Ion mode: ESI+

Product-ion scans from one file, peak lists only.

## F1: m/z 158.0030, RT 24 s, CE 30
DOMINANT, >50%: 125.0027. MAJOR, 15-50%: 97.0080, 106.9924, 129.9790. MINOR, 4-15%: 55.9351, 70.9424, 72.9378, 78.9977, 111.9686, 146.9611, 153.9559. TRACE, <4%: 54.9476, 88.9529, 88.9689, 128.9507, 135.9454.

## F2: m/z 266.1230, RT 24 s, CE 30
DOMINANT, >50%: 156.9975, 199.0446, 241.0912, 243.1069. MAJOR, 15-50%: 116.9665, 142.9817, 197.0288, 266.1234. MINOR, 4-15%: 159.0134, 183.0129, 185.0289. TRACE, <4%: 80.9458, 98.9558, 100.9713, 116.9703, 120.9009, 144.9978, 163.8508, 187.0444, 199.2319, 224.9266, 225.0960.

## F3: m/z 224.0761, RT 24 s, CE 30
DOMINANT, >50%: 156.9975, 199.0444. MAJOR, 15-50%: 116.9664, 139.9821, 142.9816, 155.9748, 197.0287, 200.9725, 201.0599. MINOR, 4-15%: 98.9560, 102.9486, 153.9596, 159.0133, 177.9566, 182.0289, 224.0761. TRACE, <4%: 50.9366, 80.9456, 174.9933, 183.0136, 185.0293.

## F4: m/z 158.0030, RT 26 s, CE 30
DOMINANT, >50%: 125.0028. MAJOR, 15-50%: 97.0082, 106.9924. MINOR, 4-15%: 55.9352, 78.9977, 146.9616, 153.9561. TRACE, <4%: 72.9378, 125.9613, 128.9509, 129.9792, 148.0185.

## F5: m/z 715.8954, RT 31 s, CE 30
DOMINANT, >50%: 567.8109. MAJOR, 15-50%: 364.8585, 492.7784, 669.8903. MINOR, 4-15%: 346.8476, 391.7296, 393.8850, 421.8799, 437.7360, 539.8160, 623.8850. TRACE, <4%: 63.0890, 336.8031, 409.7405, 493.8105.

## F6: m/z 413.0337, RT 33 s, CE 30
DOMINANT, >50%: 189.0322. MAJOR, 15-50%: 145.0424, 342.9442. MINOR, 4-15%: 80.9485, 161.0373, 179.0033, 324.9337, 413.0341. TRACE, <4%: 70.0659, 90.9773, 101.9643, 187.0369, 304.8524.

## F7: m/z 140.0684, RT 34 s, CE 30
DOMINANT, >50%: 54.9476, 70.9424, 74.0971, 111.9686, 129.9790, 140.0682. MAJOR, 15-50%: 88.9529. MINOR, 4-15%: 53.9398, 72.9581, 86.9373, 87.9450, 95.9739, 114.0891, 128.9712. TRACE, <4%: 97.9532, 104.9477, 106.9633, 116.9475, 134.9577.

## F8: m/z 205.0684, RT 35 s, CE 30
DOMINANT, >50%: 205.0683. MINOR, 4-15%: 90.9772, 184.9150. TRACE, <4%: 68.9827, 74.9534, 86.9933, 90.9481, 105.0037, 118.9428, 123.0140, 136.9531, 166.9042, 194.9437.

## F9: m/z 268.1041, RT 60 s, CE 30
DOMINANT, >50%: 136.0618. MINOR, 4-15%: 268.1039.

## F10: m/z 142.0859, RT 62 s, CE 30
DOMINANT, >50%: 56.9429, 72.9378, 113.9639. MAJOR, 15-50%: 90.9482, 131.9743. MINOR, 4-15%: 55.9351, 74.9534, 88.9326, 97.0652, 97.9692, 130.9665. TRACE, <4%: 89.9404, 99.9485, 108.9586, 118.9428, 136.9532.

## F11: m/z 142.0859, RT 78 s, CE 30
DOMINANT, >50%: 56.9429, 72.9378, 113.9639. MAJOR, 15-50%: 90.9482, 131.9743. MINOR, 4-15%: 55.9351, 74.9534, 88.9326, 89.9404, 97.9692, 118.9428, 130.9665. TRACE, <4%: 99.9484, 106.9429, 108.9586, 136.9531.

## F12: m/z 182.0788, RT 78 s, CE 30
DOMINANT, >50%: 182.0788. MINOR, 4-15%: 72.9377, 113.9639, 116.9665, 123.0442, 131.9743, 136.0755, 139.9821. TRACE, <4%: 74.8934, 80.9455, 85.0233, 119.0495, 137.9633, 147.0443, 156.9977, 159.9692, 165.0546.

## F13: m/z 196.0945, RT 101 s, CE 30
DOMINANT, >50%: 196.0944. TRACE, <4%: 55.9351, 103.1248, 114.0645, 178.0842, 183.9123, 186.9371.

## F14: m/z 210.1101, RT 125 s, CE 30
DOMINANT, >50%: 210.1101. MINOR, 4-15%: 143.9649, 144.9610, 151.0390, 192.1014, 204.9282, 204.9381. TRACE, <4%: 54.9562, 101.8999, 102.8827, 115.9698, 116.9667, 161.0952, 161.1029, 196.0737.

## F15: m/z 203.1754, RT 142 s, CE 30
DOMINANT, >50%: 112.1125, 129.1386, 150.0995, 158.1173, 159.1016. MAJOR, 15-50%: 60.9382, 71.0495, 117.8912, 130.9184, 132.1650, 140.1147, 154.1198, 161.9731, 163.9367, 185.1324.

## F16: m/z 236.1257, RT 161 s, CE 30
DOMINANT, >50%: 236.1255. MAJOR, 15-50%: 104.0711. MINOR, 4-15%: 56.0501, 133.1044, 138.0788, 150.8098, 157.9738, 190.1160, 233.1675.

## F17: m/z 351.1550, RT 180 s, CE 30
DOMINANT, >50%: 68.0632, 70.9958, 130.0652, 131.0670. MAJOR, 15-50%: 140.0031, 243.8109.

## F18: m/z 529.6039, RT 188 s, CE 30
DOMINANT, >50%: 129.1025, 131.0816. MAJOR, 15-50%: 110.9471, 121.9488, 152.8254, 159.0764, 213.0886, 246.1426, 250.8779, 459.7986, 504.9388.

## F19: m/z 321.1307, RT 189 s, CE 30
DOMINANT, >50%: 321.1306. MINOR, 4-15%: 105.8581, 149.0233, 151.9789, 279.9157, 308.8569.

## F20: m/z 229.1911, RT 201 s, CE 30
DOMINANT, >50%: 121.1010, 144.9610, 149.0961, 184.1331. MAJOR, 15-50%: 98.0871, 105.0901, 106.9964, 139.1116, 167.1066.

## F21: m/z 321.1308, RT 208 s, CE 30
DOMINANT, >50%: 321.1304. TRACE, <4%: 187.0576.

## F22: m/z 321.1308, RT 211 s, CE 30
DOMINANT, >50%: 321.1307. TRACE, <4%: 80.2810.

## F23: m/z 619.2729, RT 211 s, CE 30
DOMINANT, >50%: 321.1307.

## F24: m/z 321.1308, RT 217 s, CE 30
DOMINANT, >50%: 321.1305. TRACE, <4%: 80.2810.

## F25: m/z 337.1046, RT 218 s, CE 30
DOMINANT, >50%: 337.1035. MAJOR, 15-50%: 207.9920, 211.0623, 218.8015, 262.7086.

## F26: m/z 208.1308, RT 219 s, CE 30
DOMINANT, >50%: 208.1310. MAJOR, 15-50%: 149.0597. MINOR, 4-15%: 100.9381, 184.9694, 197.1617.

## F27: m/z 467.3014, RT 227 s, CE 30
DOMINANT, >50%: 89.0603, 133.0858. MAJOR, 15-50%: 72.0204, 80.0550, 91.9700, 126.0657, 177.1120, 199.9050, 209.2012, 221.1389, 450.2726, 458.8605.

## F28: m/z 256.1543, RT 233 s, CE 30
DOMINANT, >50%: 59.9072, 62.0728, 128.1729, 180.8165, 183.7999, 200.1635, 232.9250, 250.8852.

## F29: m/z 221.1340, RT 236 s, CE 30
DOMINANT, >50%: 221.1342. MINOR, 4-15%: 90.9772. TRACE, <4%: 55.9571, 85.0251, 85.9814, 109.0145.

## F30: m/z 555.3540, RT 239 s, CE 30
DOMINANT, >50%: 89.0602, 91.0793, 133.0862, 249.9021, 252.1527, 271.2830, 546.8388. MAJOR, 15-50%: 116.8540, 147.9408, 169.0625, 208.0725, 226.9265, 358.7459, 359.0439, 423.9038.

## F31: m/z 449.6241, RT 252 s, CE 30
DOMINANT, >50%: 133.0860. MAJOR, 15-50%: 167.2055, 177.1120, 189.9607, 334.4101, 389.7793, 392.8341, 408.4035, 440.2623.

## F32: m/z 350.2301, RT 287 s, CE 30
DOMINANT, >50%: 350.2300. MINOR, 4-15%: 86.9350, 103.8467, 127.9505, 157.8435, 171.1205, 218.8614, 326.8781.

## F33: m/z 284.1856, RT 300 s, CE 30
DOMINANT, >50%: 63.9266, 83.9443, 106.9379, 188.9161, 194.9328, 210.2533, 216.9258.

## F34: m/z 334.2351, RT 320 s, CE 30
DOMINANT, >50%: 334.2348. MINOR, 4-15%: 156.0255. TRACE, <4%: 61.0905, 85.0641, 99.9292, 113.0445, 190.1611, 323.7162.

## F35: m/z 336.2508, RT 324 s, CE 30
DOMINANT, >50%: 336.2507. MINOR, 4-15%: 57.9763, 150.9082, 178.9423, 316.1732. TRACE, <4%: 81.0488.

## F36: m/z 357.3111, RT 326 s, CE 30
DOMINANT, >50%: 294.2421. MINOR, 4-15%: 56.9584, 277.2169, 277.8218, 337.7121.

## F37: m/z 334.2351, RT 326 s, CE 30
DOMINANT, >50%: 334.2347. TRACE, <4%: 50.0099, 131.9038, 134.9842, 161.0047, 161.9975, 188.1573, 273.3436, 316.2247.

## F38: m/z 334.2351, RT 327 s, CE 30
DOMINANT, >50%: 334.2349. TRACE, <4%: 74.9754, 94.1197, 136.1651, 175.1530, 209.1998, 215.8479, 217.1263, 258.0713, 316.2241.

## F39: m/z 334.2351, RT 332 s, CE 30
DOMINANT, >50%: 334.2348. TRACE, <4%: 55.9539, 64.0605, 116.0187, 193.0600, 207.9006, 224.0823.

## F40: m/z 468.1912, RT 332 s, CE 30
DOMINANT, >50%: 395.1021, 451.1647. MAJOR, 15-50%: 63.0188, 100.0264, 104.1367, 110.8883, 117.0102, 157.0146, 160.1237, 171.1882, 175.0155, 182.1074, 199.1383, 267.2426, 275.8271, 408.9978.

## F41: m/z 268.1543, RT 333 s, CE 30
DOMINANT, >50%: 59.9308, 66.9870, 68.9630, 69.9699, 195.0900, 220.8835, 257.8761, 268.1552. MAJOR, 15-50%: 75.9746, 120.9109.

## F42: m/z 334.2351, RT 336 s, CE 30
DOMINANT, >50%: 334.2349. MINOR, 4-15%: 119.8609. TRACE, <4%: 124.8713, 140.8385, 212.2674.

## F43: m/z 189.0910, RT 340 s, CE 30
DOMINANT, >50%: 189.0909. TRACE, <4%: 56.9902, 105.0704, 116.9773, 119.9666, 120.9649, 141.0551.

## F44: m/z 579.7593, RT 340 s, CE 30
DOMINANT, >50%: 131.0817, 570.7546, 579.7588. MAJOR, 15-50%: 218.1138, 319.1610, 556.7540. MINOR, 4-15%: 148.9720, 170.0310, 214.8474, 337.7269, 343.1177.

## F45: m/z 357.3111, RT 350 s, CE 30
DOMINANT, >50%: 277.2153, 294.2422. MAJOR, 15-50%: 148.1657, 165.1272, 263.0645, 295.2259. MINOR, 4-15%: 85.0751, 162.8563, 183.0489, 184.9515, 209.1712.

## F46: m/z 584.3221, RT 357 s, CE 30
DOMINANT, >50%: 584.3226. MAJOR, 15-50%: 248.2370, 278.2481, 398.2691, 416.2791. MINOR, 4-15%: 63.0231, 84.0028, 120.9227, 144.1483, 266.2481, 275.8464, 332.7262, 437.8346, 464.6682, 533.5256, 566.3101, 567.9218.

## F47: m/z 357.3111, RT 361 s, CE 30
DOMINANT, >50%: 294.2424. MAJOR, 15-50%: 179.1428, 277.2159, 295.2261. MINOR, 4-15%: 57.0706, 66.9865, 78.0495, 90.8892, 101.8656, 109.1019, 133.0851, 143.0112, 147.8400, 150.1017, 270.2805, 311.2520.

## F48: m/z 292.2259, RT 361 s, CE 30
DOMINANT, >50%: 292.2245. MINOR, 4-15%: 67.0549, 69.0705, 145.1013, 275.2004. TRACE, <4%: 78.9983, 91.0544, 107.0924, 163.1114, 165.1270, 194.7701, 216.8268, 220.2654, 250.8076.

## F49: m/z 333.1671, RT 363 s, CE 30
DOMINANT, >50%: 333.1670. MINOR, 4-15%: 53.9519, 59.0312, 61.0126, 66.0852, 66.9364, 70.9656, 94.9848, 97.0349, 137.0548, 158.1156, 167.0700, 168.8423, 177.0102, 181.8740, 214.8497.

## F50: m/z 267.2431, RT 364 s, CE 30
DOMINANT, >50%: 70.0658, 238.2163. MAJOR, 15-50%: 58.0659, 267.2429. MINOR, 4-15%: 59.9397, 84.0451, 88.0765, 130.9923, 246.7719.

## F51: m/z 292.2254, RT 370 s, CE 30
DOMINANT, >50%: 292.2253. MAJOR, 15-50%: 151.1120, 177.1272, 194.1540, 257.1905, 270.0644, 275.2003. MINOR, 4-15%: 72.9152, 81.0339, 81.0704, 84.1187, 95.0497, 155.8611, 155.8689.

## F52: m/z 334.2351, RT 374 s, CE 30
DOMINANT, >50%: 334.2347. TRACE, <4%: 68.9587, 94.1043, 97.0359, 106.9700, 108.9295, 124.0442, 160.0019, 164.9344, 239.2440, 313.0273, 320.1571.

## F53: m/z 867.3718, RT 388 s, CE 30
DOMINANT, >50%: 453.1676.

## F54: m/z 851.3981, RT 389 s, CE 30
DOMINANT, >50%: 437.1934.

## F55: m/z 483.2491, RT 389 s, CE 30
DOMINANT, >50%: 69.0454. MAJOR, 15-50%: 119.0858. TRACE, <4%: 215.0399, 349.1131, 415.2120.

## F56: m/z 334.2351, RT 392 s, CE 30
DOMINANT, >50%: 334.2347. TRACE, <4%: 208.0130, 209.2041, 217.8558, 222.9104, 222.9644, 240.9305, 316.2239.

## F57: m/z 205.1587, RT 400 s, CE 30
DOMINANT, >50%: 205.1586. MINOR, 4-15%: 128.9507, 145.1008, 146.9614, 176.9720, 194.9825. TRACE, <4%: 58.0658, 131.9744, 163.1119.

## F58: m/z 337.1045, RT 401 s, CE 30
DOMINANT, >50%: 337.1043. MINOR, 4-15%: 142.8441, 193.7979, 235.1107, 290.2839, 299.2961, 323.1945.

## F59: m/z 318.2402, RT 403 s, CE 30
DOMINANT, >50%: 318.2400. MINOR, 4-15%: 209.2027, 254.8876. TRACE, <4%: 60.8866, 196.2080, 226.8939, 229.0753, 245.8085, 273.2480, 285.9851, 298.1530, 299.1696.

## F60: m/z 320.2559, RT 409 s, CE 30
DOMINANT, >50%: 320.2557. MINOR, 4-15%: 123.0388, 209.2041, 303.0607. TRACE, <4%: 100.0495, 157.0950.

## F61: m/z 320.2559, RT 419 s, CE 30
DOMINANT, >50%: 320.2557. TRACE, <4%: 80.0624, 209.2052, 303.5009.

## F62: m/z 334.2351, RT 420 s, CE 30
DOMINANT, >50%: 334.2349. TRACE, <4%: 90.1064, 118.1109, 197.2528, 301.2899.

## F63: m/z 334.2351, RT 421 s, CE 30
DOMINANT, >50%: 334.2348. TRACE, <4%: 51.9036, 65.9667, 136.9032, 164.8475, 180.8191, 207.1918, 209.2005.
